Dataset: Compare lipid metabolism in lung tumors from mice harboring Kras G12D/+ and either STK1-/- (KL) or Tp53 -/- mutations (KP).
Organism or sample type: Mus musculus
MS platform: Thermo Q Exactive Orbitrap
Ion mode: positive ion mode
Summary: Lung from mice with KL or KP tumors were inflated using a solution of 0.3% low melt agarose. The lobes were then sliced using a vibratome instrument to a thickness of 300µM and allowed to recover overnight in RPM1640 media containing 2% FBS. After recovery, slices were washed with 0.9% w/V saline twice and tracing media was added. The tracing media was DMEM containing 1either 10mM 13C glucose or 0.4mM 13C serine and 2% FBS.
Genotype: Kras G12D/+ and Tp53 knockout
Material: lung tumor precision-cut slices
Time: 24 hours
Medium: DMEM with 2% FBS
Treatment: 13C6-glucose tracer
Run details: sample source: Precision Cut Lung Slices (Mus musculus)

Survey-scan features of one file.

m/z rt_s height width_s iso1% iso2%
796.701 796 1.2e6 6 - -
909.813 796 9.4e5 15 - -
804.591 796 1.1e7 5 52 -
718.611 796 3.5e6 6 54 -
745.622 796 2.8e6 5 30 -
799.711 796 2.2e6 5 62 -
682.635 796 1.7e6 4 45 -
828.647 796 1.5e6 13 64 -
871.715 796 1.4e6 13 57 -
807.763 796 1.2e6 18 - -
807.738 796 9.7e5 4 - -
686.572 797 1.2e7 5 40 13
689.582 797 5.8e6 5 35 -
622.540 797 3.9e6 6 37 -
897.687 797 1.8e6 4 38 -
566.514 797 1.2e6 5 - -
672.555 797 1.0e6 7 53 -
564.507 797 9.5e5 7 - -
669.545 797 1.4e6 6 - -
873.688 797 1.2e6 5 - -
1517.238 797 1.1e6 8 94 83
809.651 798 1.1e7 4 48 -
801.686 798 4.6e6 5 73 21
785.618 798 4.5e6 6 43 -
1574.331 798 4.1e6 4 101 57
801.715 798 3.6e6 5 47 84
797.702 798 2.1e6 6 52 -
805.730 798 2.0e6 5 - -
795.699 798 1.9e6 6 - -
808.621 798 1.3e6 10 - -
670.549 798 1.1e6 5 - -
798.692 799 8.4e6 5 54 19
850.669 799 5.5e6 5 61 24
792.670 799 3.5e6 5 58 -
630.618 799 2.5e6 5 46 -
648.629 799 1.6e6 6 - -
1624.350 799 9.9e5 5 - -
1595.281 800 1.9e6 7 61 -
1545.265 800 1.6e6 6 66 -
1543.252 800 1.4e6 4 - -
691.589 800 9.3e5 6 - -
1637.331 800 1.3e6 4 - -
1680.343 800 1.3e6 7 - -
748.587 801 2.8e6 8 45 -
757.595 801 2.5e6 16 - -
578.578 801 1.8e6 8 - -
1587.315 801 1.7e6 4 94 77
832.746 801 1.1e6 6 - -
649.633 801 1.0e6 5 - -
1569.267 801 1.2e6 9 64 -
1625.350 801 9.4e5 4 - -
1594.270 802 2.3e6 5 - -
1603.307 802 1.6e6 6 127 -
830.742 802 1.5e6 16 - -
596.588 802 1.5e6 8 - -
830.607 802 1.3e6 6 66 -
1679.342 802 1.3e6 9 - -
1648.343 802 1.2e6 7 80 61
1584.317 802 1.2e6 5 144 74
1548.250 802 1.2e6 7 - -
825.724 802 3.5e6 14 70 103
833.157 802 1.4e6 3 - -
1635.418 802 1.0e6 6 130 -
824.747 803 2.5e6 8 - -
796.653 803 1.0e6 7 - -
595.585 803 6.1e6 7 - -
823.716 803 2.9e6 14 79 -
851.641 803 2.4e6 11 - -
1593.268 803 2.2e6 4 - -
824.615 805 1.1e7 6 42 18
793.643 805 1.0e7 9 59 31
791.637 805 8.4e6 9 34 -
618.546 805 1.9e6 7 37 -
838.679 805 1.3e6 9 - -
1607.324 805 1.3e6 7 - -
1547.247 805 9.2e5 6 - -
907.794 805 1.0e6 13 - -
776.560 805 9.3e5 9 - -
609.631 806 1.1e7 6 46 13
849.657 806 2.0e6 13 - -
840.650 806 1.4e6 4 - -
799.640 806 1.4e6 17 - -
785.653 806 1.0e6 15 - -
758.606 806 2.7e6 9 61 -
812.618 806 1.6e6 4 - -
626.635 806 1.4e6 6 - -
644.562 807 3.3e6 5 - -
648.556 807 2.3e6 8 - -
878.664 807 9.3e5 12 - -
869.674 807 8.3e6 9 55 41
807.611 807 3.2e6 7 - -
580.601 807 1.9e6 6 - -
777.610 807 1.6e6 7 - -
778.615 807 1.3e6 3 - -
934.814 807 1.0e6 17 - -
848.651 808 3.5e6 10 - -
599.584 808 1.7e6 6 61 -
597.577 808 1.4e6 5 - -
880.797 808 1.1e6 26 - -
800.654 808 8.6e6 12 52 -
591.496 808 5.1e6 5 38 16
572.524 808 4.4e6 5 34 -
562.540 808 2.2e6 6 - -
858.751 808 2.1e6 12 - -
601.591 808 1.9e6 5 - -
578.594 808 1.8e6 5 40 -
570.567 808 1.7e6 6 51 -
904.816 808 1.7e6 12 - -
560.534 808 1.5e6 5 - -
627.566 808 1.4e6 6 - -
573.577 808 1.3e6 5 - -
575.584 808 1.3e6 5 - -
649.559 808 1.2e6 6 - -
803.664 808 1.1e6 9 - -
595.571 808 1.0e6 4 - -
582.607 808 1.0e6 5 - -
933.867 808 1.0e6 30 - -
607.470 808 9.5e5 3 - -
885.730 808 9.3e5 17 - -
598.581 808 9.3e5 4 - -
782.607 809 9.9e6 8 - -
888.801 809 8.2e6 15 61 23
806.608 809 5.7e6 8 - -
569.514 809 5.7e6 6 39 -
820.661 809 5.7e6 10 - -
951.800 809 3.8e6 13 - -
594.506 809 3.8e6 5 30 -
566.554 809 3.7e6 5 40 -
564.547 809 3.2e6 6 54 -
829.736 809 2.6e6 15 - -
576.587 809 2.2e6 6 56 -
572.574 809 1.8e6 5 - -
574.581 809 1.8e6 6 - -
563.544 809 1.6e6 5 - -
646.549 809 1.3e6 6 - -
833.751 809 1.3e6 17 - -
559.530 809 1.3e6 4 - -
611.625 809 1.2e6 6 54 -
613.631 809 1.2e6 6 - -
667.527 809 1.1e6 15 - -
862.769 809 1.1e6 9 - -
667.588 809 1.1e6 7 - -
592.529 809 1.0e6 6 - -
1629.325 809 9.8e5 7 96 -
857.747 810 1.5e6 14 - -
561.537 810 1.4e6 7 - -
609.618 810 1.0e6 5 58 -
624.556 810 2.4e6 6 36 -
568.560 810 2.1e6 5 51 -
783.609 811 5.2e6 9 30 -
509.493 811 3.6e6 6 42 -
836.698 811 3.3e6 5 59 -
786.683 811 3.1e6 5 - -
527.504 811 3.0e6 6 49 -
831.744 811 2.1e6 15 - -
624.629 811 1.1e6 4 - -
854.799 811 8.9e6 17 - -
792.703 811 6.8e6 6 - -
725.397 811 3.3e6 5 - -
645.545 811 3.1e6 7 - -
794.709 811 2.4e6 5 57 68
872.720 811 2.2e6 14 - -
999.812 811 2.1e6 13 59 -
726.545 811 1.0e6 8 - -
863.830 811 1.0e6 13 - -
856.745 812 4.6e6 14 - -
797.654 812 2.0e6 9 54 -
789.620 812 1.9e6 8 - -
952.805 812 1.3e6 9 - -
821.665 812 4.4e6 9 38 -
1683.540 812 2.2e6 12 136 78
1652.378 812 2.0e6 4 82 -
905.759 812 1.7e6 13 50 -
802.661 812 1.7e6 9 - -
544.530 812 1.3e6 7 - -
911.779 812 1.2e6 12 48 -
745.594 812 1.1e6 13 - -
892.808 812 1.0e6 13 - -
996.800 813 1.5e6 11 82 -
726.400 813 1.2e6 4 - -
956.740 813 1.1e6 4 - -
974.751 813 8.5e6 6 63 24
712.588 813 2.5e6 9 60 -
876.660 813 1.8e6 35 - -
878.759 813 1.5e6 11 70 -
947.789 814 1.2e7 24 40 -
830.709 814 9.6e6 6 56 18
855.740 814 8.1e6 13 - -
836.728 814 4.8e6 5 49 32
871.714 814 3.6e6 18 - -
855.801 814 2.4e6 16 - -
642.580 814 2.4e6 6 44 -
668.655 814 2.0e6 6 62 -
744.591 814 1.7e6 12 - -
874.653 814 8.1e6 38 - -
623.608 814 1.8e6 5 56 -
651.647 814 1.1e6 7 - -
852.674 814 1.1e6 8 - -
1654.384 814 9.5e5 8 - -
715.597 814 9.2e5 11 - -
